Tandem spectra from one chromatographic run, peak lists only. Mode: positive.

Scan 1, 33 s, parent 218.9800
218.9839 = 100.00%
190.9888 = 19.53%
200.9729 = 10.27%
162.9939 = 3.54%
134.9989 = 3.42%
153.0095 = 1.56%
172.9781 = 1.37%
182.9616 = 0.79%
84.9598 = 0.66%

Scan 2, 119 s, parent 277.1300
259.1151 = 100.00%
277.1261 = 82.03%
231.1149 = 2.60%
151.0622 = 2.42%
159.0810 = 1.04%

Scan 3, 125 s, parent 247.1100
215.0893 = 100.00%
229.0999 = 4.25%

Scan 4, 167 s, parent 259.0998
81.0337 = 100.00%
197.0809 = 82.67%
99.0441 = 44.17%

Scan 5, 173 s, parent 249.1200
231.1130 = 100.00%
249.1236 = 44.41%
216.0896 = 7.48%
203.1187 = 5.75%
188.0943 = 4.29%

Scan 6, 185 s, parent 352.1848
266.1839 = 100.00%
308.1940 = 60.60%
334.1298 = 2.14%

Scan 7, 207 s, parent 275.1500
275.1461 = 100.00%
257.1358 = 75.54%
243.1205 = 26.98%
169.1009 = 0.96%
243.0515 = 0.92%
201.0913 = 0.92%
119.0859 = 0.89%
113.0599 = 0.80%

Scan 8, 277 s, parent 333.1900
315.1779 = 100.00%
333.1879 = 80.76%
217.0593 = 6.52%
259.0747 = 6.12%
311.6776 = 3.59%
212.1366 = 2.80%
199.1118 = 2.03%
287.1288 = 1.18%
123.0806 = 1.16%
93.0702 = 1.08%
97.0648 = 1.01%

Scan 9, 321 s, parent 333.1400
333.1412 = 100.00%
217.0586 = 50.83%
173.0689 = 9.91%
287.1324 = 2.08%
315.1226 = 1.51%
297.1480 = 1.06%
269.1537 = 1.04%
101.0595 = 1.00%
269.1187 = 0.97%
83.0491 = 0.91%
157.0835 = 0.87%
315.1780 = 0.84%
115.0753 = 0.83%
315.2135 = 0.81%
109.0648 = 0.80%
287.1663 = 0.79%
93.0698 = 0.78%
97.0650 = 0.76%

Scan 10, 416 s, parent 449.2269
449.2258 = 100.00%
255.1570 = 23.55%
217.0589 = 12.52%
197.1150 = 4.71%
273.1677 = 3.31%
173.0691 = 2.71%
119.0860 = 0.84%
203.1071 = 0.83%
159.0812 = 0.74%
219.0988 = 0.68%
188.9907 = 0.65%
163.1128 = 0.62%
81.9082 = 0.61%
147.1176 = 0.59%
287.8995 = 0.58%
302.1808 = 0.57%
175.8022 = 0.57%
111.9969 = 0.57%

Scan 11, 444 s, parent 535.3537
535.3495 = 100.00%
491.3641 = 60.25%
473.3538 = 29.49%
202.1594 = 14.36%
245.1773 = 11.13%
217.1828 = 10.28%
322.2539 = 7.84%
216.1756 = 6.89%
230.1550 = 4.54%
380.2623 = 4.43%
474.3160 = 3.83%
489.3468 = 1.34%
286.2182 = 1.29%
300.2349 = 1.08%
91.9269 = 1.07%
214.1607 = 0.98%
216.1585 = 0.98%
246.1866 = 0.97%

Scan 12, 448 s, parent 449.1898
449.1889 = 100.00%
349.1375 = 85.79%
305.1470 = 33.20%
233.0540 = 31.64%
145.0736 = 17.38%
291.0942 = 4.93%
333.1056 = 2.98%
349.0946 = 2.81%
347.1571 = 2.71%
101.0602 = 1.91%
109.0642 = 1.67%
157.0840 = 1.61%
270.2861 = 1.53%
389.1603 = 1.49%
91.9294 = 1.45%
123.0913 = 1.45%
181.9358 = 1.40%
169.1017 = 1.39%

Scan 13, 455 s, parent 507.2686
507.2697 = 100.00%
313.1985 = 29.91%
255.1570 = 11.43%
217.0591 = 6.17%
331.2095 = 2.79%
271.1520 = 2.63%
173.0690 = 2.12%
489.3049 = 0.93%
97.0263 = 0.70%
407.1789 = 0.67%
197.1165 = 0.62%
281.3014 = 0.60%

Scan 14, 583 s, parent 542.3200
184.0735 = 100.00%
86.0966 = 11.40%
124.9999 = 5.51%
104.1070 = 1.68%
87.0441 = 1.65%
524.3138 = 1.12%

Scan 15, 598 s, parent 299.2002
171.1170 = 100.00%
119.0857 = 80.81%
95.0492 = 70.51%
299.1989 = 64.84%
159.0807 = 60.74%
189.1276 = 59.47%
157.1015 = 59.08%
131.0857 = 55.76%
121.1013 = 55.22%
105.0700 = 53.27%
143.0858 = 50.59%
149.0964 = 48.56%
145.1014 = 45.58%
107.0857 = 45.41%
197.1326 = 44.90%
147.1171 = 43.68%
207.1385 = 39.06%
133.1015 = 38.09%

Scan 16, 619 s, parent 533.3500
533.3520 = 100.00%
502.8335 = 0.64%

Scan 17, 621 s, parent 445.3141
109.1012 = 100.00%
147.1173 = 91.87%
95.0858 = 89.61%
93.0696 = 81.07%
193.0847 = 72.25%
121.1017 = 67.50%
119.0855 = 63.81%
99.0805 = 63.67%
277.1404 = 63.06%
137.0961 = 62.30%
107.0856 = 60.29%
97.0653 = 59.64%
145.1013 = 57.72%
115.0754 = 55.91%
291.9921 = 51.54%
222.0540 = 51.03%
91.9618 = 49.38%
231.1379 = 49.35%

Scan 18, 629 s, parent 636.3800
636.3835 = 100.00%
255.1567 = 1.97%
313.1981 = 1.89%
473.3078 = 1.68%
371.2416 = 1.62%
103.0754 = 1.26%
357.2264 = 1.01%
415.2686 = 0.96%
117.0912 = 0.96%
89.0598 = 0.93%
487.3255 = 0.75%
429.2845 = 0.75%
101.0599 = 0.68%
531.3538 = 0.66%
556.3451 = 0.65%
299.1839 = 0.65%
495.4410 = 0.62%
479.2747 = 0.58%

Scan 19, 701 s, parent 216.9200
80.9481 = 100.00%
90.9767 = 27.93%
107.9667 = 2.74%

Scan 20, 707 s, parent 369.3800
324.3262 = 100.00%
369.3840 = 59.96%
86.0964 = 2.51%
95.0855 = 1.26%

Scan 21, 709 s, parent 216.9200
80.9481 = 100.00%
90.9768 = 24.37%
107.9669 = 4.01%

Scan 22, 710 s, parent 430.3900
311.2941 = 100.00%
90.9767 = 62.60%
158.9643 = 52.25%
226.9519 = 51.51%
430.3900 = 28.22%

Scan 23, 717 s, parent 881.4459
881.4473 = 100.00%
579.2201 = 42.72%
329.0266 = 28.27%
629.2352 = 17.03%
270.9863 = 13.20%
228.9716 = 3.13%
298.8910 = 2.84%
400.0668 = 2.83%
707.5576 = 2.81%
583.1888 = 2.76%
194.0432 = 2.66%
432.8835 = 2.64%

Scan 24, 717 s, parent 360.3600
360.3630 = 100.00%
91.0543 = 37.43%
268.2997 = 24.82%
268.2714 = 1.15%
119.0858 = 0.79%

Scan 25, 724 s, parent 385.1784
324.3261 = 100.00%
385.1788 = 70.75%
285.3076 = 1.69%

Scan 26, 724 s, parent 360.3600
360.3630 = 100.00%
91.0543 = 36.30%
268.2997 = 22.55%

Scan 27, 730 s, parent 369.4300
324.3261 = 100.00%
369.4294 = 34.28%
86.0966 = 2.82%
85.1013 = 1.38%

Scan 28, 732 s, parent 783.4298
783.4308 = 100.00%
555.2215 = 56.01%
329.0276 = 17.47%
270.9858 = 11.85%
273.1799 = 7.05%
288.9962 = 3.04%
198.9651 = 2.49%
453.2824 = 1.44%
286.9817 = 1.41%
228.9744 = 1.16%
168.9539 = 0.91%
182.9695 = 0.91%
149.0203 = 0.73%

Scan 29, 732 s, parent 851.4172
783.4314 = 100.00%
555.2217 = 42.11%
329.0277 = 11.32%
270.9858 = 6.95%
273.1784 = 4.05%
345.0251 = 2.13%
288.9966 = 1.89%
286.9824 = 1.60%
148.9261 = 1.09%

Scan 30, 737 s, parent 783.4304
783.4308 = 100.00%
555.2214 = 48.44%
329.0276 = 14.59%
270.9858 = 9.63%
273.1797 = 5.87%
288.9962 = 2.21%
198.9647 = 1.88%
453.2838 = 1.31%
286.9810 = 1.13%
228.9749 = 0.81%
168.9536 = 0.74%
182.9687 = 0.74%
149.0206 = 0.60%
345.0227 = 0.50%

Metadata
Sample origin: Pseudo-nitzschia subpacifica
Acquired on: Q-Exactive
Run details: material: culture dissolved organic matter; extract: unfiltered
Title: Pseudonitzschia Metabolomes
Tags: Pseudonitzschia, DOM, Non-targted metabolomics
